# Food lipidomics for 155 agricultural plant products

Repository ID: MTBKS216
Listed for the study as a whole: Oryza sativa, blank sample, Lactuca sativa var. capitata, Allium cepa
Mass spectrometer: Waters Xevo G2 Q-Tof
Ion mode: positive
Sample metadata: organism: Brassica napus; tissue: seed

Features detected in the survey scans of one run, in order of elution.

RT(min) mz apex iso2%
7.30 427.376 1.6e3 -
7.30 1030.844 1.4e3 -
7.30 712.651 7.5e2 -
7.30 1045.856 5.6e2 -
7.30 929.807 5.4e2 -
7.30 237.169 4.9e2 -
7.30 1048.859 4.7e2 -
7.30 983.798 4.4e2 -
7.30 1084.920 4.3e2 -
7.32 381.349 1.0e3 -
7.32 979.777 9.9e2 -
7.32 1009.780 8.5e2 -
7.32 1055.865 5.1e2 -
7.32 981.774 4.5e2 -
7.32 1020.832 3.4e2 -
7.33 692.595 9.5e2 -
7.33 947.742 8.4e2 -
7.33 994.790 7.3e2 -
7.33 309.225 6.4e2 -
7.33 980.828 6.0e2 -
7.33 156.114 4.6e2 -
7.35 1013.830 1.8e3 -
7.35 994.821 1.3e3 -
7.35 957.819 1.1e3 -
7.35 738.657 9.1e2 -
7.35 980.819 8.7e2 -
7.35 950.838 5.9e2 -
7.35 1000.825 5.9e2 -
7.35 868.707 4.9e2 -
7.35 103.115 4.5e2 -
7.35 693.610 4.1e2 -
7.35 1054.897 3.5e2 -
7.36 904.772 1.9e3 -
7.36 195.124 8.1e2 -
7.36 900.770 7.0e2 -
7.36 897.762 6.6e2 -
7.36 477.362 6.0e2 -
7.36 187.130 5.1e2 -
7.36 1053.873 4.9e2 -
7.36 921.723 4.5e2 -
7.36 922.776 4.5e2 -
7.36 753.656 3.8e2 -
7.37 892.745 1.6e3 -
7.37 749.620 1.4e3 -
7.37 1075.910 9.2e2 -
7.37 207.159 5.9e2 -
7.37 815.689 5.9e2 -
7.37 906.777 5.1e2 -
7.37 244.194 4.1e2 -
7.38 903.775 1.9e3 -
7.38 934.828 5.7e2 -
7.38 900.735 5.6e2 -
7.38 1048.883 5.3e2 -
7.39 1039.845 9.7e2 -
7.39 144.982 6.6e2 -
7.39 1033.892 5.8e2 -
7.39 1008.872 5.5e2 -
7.39 1100.905 4.5e2 -
7.39 1044.832 3.3e2 -
7.41 1064.857 9.9e2 -
7.41 902.781 9.3e2 -
7.41 909.691 7.2e2 -
7.43 893.720 1.3e3 -
7.43 1100.938 4.6e2 -
7.43 1011.864 4.1e2 -
7.45 947.795 7.7e2 -
7.45 477.372 5.9e2 -
7.45 626.585 4.5e2 -
7.45 1021.809 3.3e2 -
7.46 1074.872 1.3e3 -
7.46 675.611 1.2e3 -
7.46 1022.871 4.2e2 -
7.48 1074.893 1.8e3 -
7.48 955.816 1.7e3 -
7.48 397.378 1.6e3 -
7.48 371.315 8.5e2 -
7.48 338.347 5.3e2 -
7.48 167.032 5.3e2 -
7.48 989.752 3.2e2 -
7.49 955.799 2.0e3 -
7.49 892.794 1.6e3 -
7.49 961.803 1.3e3 -
7.49 934.792 1.0e3 -
7.49 876.771 9.7e2 -
7.49 882.730 8.9e2 -
7.49 974.807 8.2e2 -
7.49 957.801 7.8e2 -
7.49 678.604 3.4e2 -
7.51 1074.912 1.5e3 -
7.51 764.681 1.5e3 -
7.51 279.162 1.1e3 -
7.51 919.730 8.6e2 -
7.51 936.818 5.6e2 -
7.51 421.321 3.8e2 -
7.53 427.377 1.8e3 -
7.53 1019.918 1.6e3 -
7.53 1010.851 1.4e3 -
7.53 1079.835 8.1e2 -
7.53 726.670 6.9e2 -
7.53 962.859 5.5e2 -
